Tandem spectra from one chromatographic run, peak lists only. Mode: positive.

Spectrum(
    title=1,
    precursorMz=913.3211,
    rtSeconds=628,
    peak_list={
    607.8548: 0.02,
    608.8602: 0.18,
    609.8654: 0.30,
    610.8713: 0.25,
    611.8779: 0.16,
    612.8846: 0.09,
    613.8923: 0.04,
    614.8915: 0.01,
    910.3713: 0.01,
    910.4032: 0.01,
    913.3203: 1.00
}
)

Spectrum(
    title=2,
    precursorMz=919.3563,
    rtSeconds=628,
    peak_list={
    612.8853: 0.03,
    613.8912: 0.36,
    614.8948: 0.59,
    615.8976: 0.05,
    916.3938: 0.01,
    919.3486: 1.00
}
)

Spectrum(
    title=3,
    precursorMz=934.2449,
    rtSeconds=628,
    peak_list={
    609.8727: 0.01,
    612.8884: 0.02,
    613.8918: 0.13,
    614.8943: 0.22,
    615.8945: 0.02,
    629.9064: 0.01,
    827.6724: 0.01,
    917.7574: 0.01,
    919.2819: 0.16,
    931.2563: 0.01,
    934.2479: 1.00
}
)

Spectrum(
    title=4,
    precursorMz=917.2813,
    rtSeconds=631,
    peak_list={
    610.9033: 0.01,
    611.8787: 0.08,
    612.8845: 1.00,
    613.8906: 0.58,
    614.8937: 0.05,
    914.3939: 0.01,
    917.2676: 0.10
}
)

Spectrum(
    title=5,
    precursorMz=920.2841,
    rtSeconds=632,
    peak_list={
    611.8771: 0.01,
    612.8826: 0.01,
    613.8900: 0.03,
    614.8939: 0.09,
    615.8975: 0.10,
    616.9039: 0.01,
    632.8551: 0.01,
    920.2887: 1.00
}
)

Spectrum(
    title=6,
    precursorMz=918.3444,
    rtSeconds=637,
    peak_list={
    612.8855: 0.08,
    613.8910: 0.79,
    614.8962: 0.07,
    828.6685: 0.01,
    858.7155: 0.01,
    918.3503: 1.00
}
)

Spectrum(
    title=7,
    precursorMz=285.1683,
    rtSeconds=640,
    peak_list={
    82.9460: 0.01,
    98.9755: 0.02,
    128.9506: 0.01,
    155.0306: 0.24,
    165.0039: 0.18,
    173.0426: 0.11,
    181.0118: 0.03,
    183.0143: 0.07,
    183.9529: 0.04,
    184.0994: 0.02,
    199.0248: 0.03,
    224.9763: 0.02,
    225.0609: 0.10,
    225.1157: 0.13,
    229.1040: 0.15,
    285.1676: 1.00
}
)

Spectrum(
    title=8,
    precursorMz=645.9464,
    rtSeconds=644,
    peak_list={
    301.1449: 0.01,
    525.8942: 0.07,
    527.2313: 0.01,
    543.9173: 0.05,
    560.9401: 0.04,
    567.9142: 0.01,
    585.8350: 0.02,
    585.9699: 0.03,
    588.0489: 0.03,
    634.6694: 0.02,
    645.9460: 1.00
}
)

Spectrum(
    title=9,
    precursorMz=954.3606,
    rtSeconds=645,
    peak_list={
    599.4971: 0.03,
    603.5318: 0.02,
    623.3007: 0.01,
    655.5660: 0.03,
    666.9132: 0.01,
    809.8204: 0.01,
    847.5441: 0.07,
    853.7266: 0.01,
    864.5698: 0.03,
    865.5588: 0.02,
    869.7346: 0.01,
    869.7596: 0.01,
    877.5876: 0.02,
    894.3631: 0.01,
    894.5425: 0.01,
    896.7654: 0.02,
    937.8340: 0.02,
    954.3564: 1.00
}
)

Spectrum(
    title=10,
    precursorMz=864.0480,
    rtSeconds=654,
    peak_list={
    67.0532: 0.06,
    109.0988: 0.05,
    123.1157: 0.06,
    137.1326: 0.09,
    151.1431: 0.05,
    253.2466: 0.09,
    327.2903: 0.07,
    563.4962: 0.27,
    564.5084: 0.06,
    565.5215: 0.06,
    576.5190: 0.12,
    578.5201: 0.06,
    579.5253: 1.00,
    590.5297: 0.20,
    591.5324: 0.13,
    592.5403: 0.09,
    593.5091: 0.09,
    743.4585: 0.27
}
)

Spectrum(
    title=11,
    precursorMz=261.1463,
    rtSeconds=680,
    peak_list={
    98.9753: 1.00,
    99.9795: 0.19,
    116.9854: 0.07,
    140.0016: 0.20,
    140.9798: 0.07,
    141.0049: 0.15,
    158.9953: 0.07,
    159.0322: 0.23,
    159.9994: 0.05,
    160.0352: 0.16,
    178.0469: 0.08,
    200.9250: 0.07,
    201.0075: 0.04,
    201.0242: 0.03,
    201.0601: 0.07,
    201.0926: 0.03,
    203.0526: 0.06,
    242.9720: 0.20
}
)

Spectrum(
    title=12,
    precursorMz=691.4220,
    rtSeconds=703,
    peak_list={
    301.1406: 0.36,
    413.2654: 1.00,
    691.4178: 0.24
}
)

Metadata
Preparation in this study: Serum lipid extraction.
Sample: method: LC-QTOF positive mode; run type: standard; material: lipid standards
Dataset: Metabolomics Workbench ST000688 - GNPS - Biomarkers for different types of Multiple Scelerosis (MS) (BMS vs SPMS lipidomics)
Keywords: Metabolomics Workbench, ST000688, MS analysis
